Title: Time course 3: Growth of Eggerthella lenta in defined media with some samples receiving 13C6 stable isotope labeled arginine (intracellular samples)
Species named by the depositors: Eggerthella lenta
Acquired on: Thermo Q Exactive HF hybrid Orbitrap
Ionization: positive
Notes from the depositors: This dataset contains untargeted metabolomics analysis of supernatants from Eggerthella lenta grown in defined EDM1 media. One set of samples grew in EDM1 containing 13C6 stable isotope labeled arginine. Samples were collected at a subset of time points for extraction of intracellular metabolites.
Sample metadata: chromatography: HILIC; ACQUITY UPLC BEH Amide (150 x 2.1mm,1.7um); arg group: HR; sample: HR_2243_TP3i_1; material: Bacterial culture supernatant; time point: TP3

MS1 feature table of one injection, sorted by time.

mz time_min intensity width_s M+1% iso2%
237.232 2.33 4.5e4 14 - -
214.033 2.34 3.0e5 9 12 -
312.884 2.34 2.2e5 4 - -
102.055 2.34 1.1e5 81 - -
182.940 2.34 7.2e4 20 - -
330.895 2.34 6.4e4 4 - -
99.055 2.34 5.7e4 13 - -
248.863 2.34 5.3e4 15 - -
351.916 2.34 5.1e4 5 - -
100.039 2.34 5.0e4 41 - -
336.311 2.34 4.7e4 9 - -
144.973 2.34 4.5e4 6 - -
353.911 2.35 4.0e5 5 11 -
288.290 2.35 3.8e5 7 18 -
182.191 2.35 2.1e5 9 - -
313.322 2.35 1.8e5 4 - -
113.035 2.35 1.5e5 4 - -
183.985 2.35 1.2e5 9 - -
182.973 2.35 8.7e4 36 - -
99.014 2.35 7.8e4 8 - -
183.001 2.35 5.6e4 6 - -
221.994 2.35 5.4e4 27 - -
378.906 2.35 5.4e4 3 - -
458.815 2.35 5.1e4 4 - -
119.975 2.35 4.9e4 5 - -
464.724 2.35 4.7e4 26 - -
121.065 2.35 4.2e4 9 - -
95.086 2.35 4.2e4 11 - -
358.368 2.36 6.6e4 3 - -
219.048 2.36 5.3e4 9 - -
182.154 2.36 4.1e4 9 - -
198.196 2.37 7.7e4 5 - -
198.177 2.38 2.5e5 3 - -
215.105 2.38 9.4e4 4 - -
179.064 2.38 4.7e4 28 - -
214.150 2.39 2.4e5 6 - -
212.119 2.39 1.3e5 5 - -
141.990 2.39 6.9e4 20 - -
156.139 2.39 4.5e4 9 - -
60.045 2.40 4.6e5 4 - -
190.090 2.40 1.9e5 14 - -
227.220 2.40 4.2e4 11 - -
110.020 2.41 5.2e5 53 - -
316.212 2.41 2.5e5 4 15 -
402.358 2.41 1.9e5 4 24 -
110.522 2.41 5.7e4 25 - -
151.097 2.41 5.3e4 12 - -
209.946 2.41 5.3e4 33 - -
64.016 2.41 4.2e4 4 - -
138.092 2.42 2.9e5 9 - -
198.177 2.42 2.7e5 2 - -
204.105 2.42 1.9e5 15 - -
144.989 2.42 1.2e5 10 - -
214.060 2.42 1.1e5 8 - -
196.119 2.42 7.1e4 14 - -
432.238 2.42 5.6e4 10 - -
407.824 2.42 5.4e4 33 - -
99.969 2.42 5.4e4 4 - -
309.895 2.42 5.0e4 17 - -
153.139 2.42 4.2e4 9 - -
99.014 2.43 6.8e4 7 - -
218.154 2.43 5.1e4 14 - -
214.147 2.45 2.9e5 17 - -
144.976 2.45 1.1e5 17 - -
97.965 2.45 5.6e4 4 - -
330.337 2.45 4.1e4 2 - -
141.952 2.46 2.2e5 35 - -
270.316 2.46 2.0e5 4 - -
155.155 2.46 1.4e5 7 - -
140.967 2.46 8.3e4 5 - -
355.877 2.46 5.1e4 42 - -
181.170 2.46 4.9e4 45 - -
214.029 2.47 2.0e5 8 - -
379.249 2.47 5.8e4 8 - -
74.094 2.47 5.7e4 15 - -
90.507 2.48 4.5e4 26 - -
272.295 2.49 4.3e5 5 16 -
196.156 2.49 9.6e4 5 - -
212.201 2.49 5.7e4 3 - -
276.898 2.49 4.6e4 4 - -
196.180 2.50 2.3e5 25 - -
144.989 2.50 1.3e5 28 - -
215.105 2.50 1.0e5 6 - -
198.196 2.50 8.3e4 5 - -
183.030 2.50 6.3e4 21 - -
136.112 2.50 5.2e4 5 - -
184.540 2.50 4.4e4 4 - -
304.902 2.50 4.1e4 16 - -
432.823 2.50 4.1e4 7 - -
271.275 2.51 2.8e5 11 20 -
285.290 2.51 2.4e5 3 - -
184.206 2.51 7.1e4 8 - -
140.967 2.51 5.7e4 7 - -
299.101 2.51 5.4e4 10 - -
277.860 2.51 5.2e4 37 - -
146.097 2.51 4.7e4 18 - -
320.884 2.51 4.6e4 11 - -
302.269 2.51 4.5e4 13 - -
214.071 2.52 2.9e5 20 - -
316.321 2.52 1.4e5 4 - -
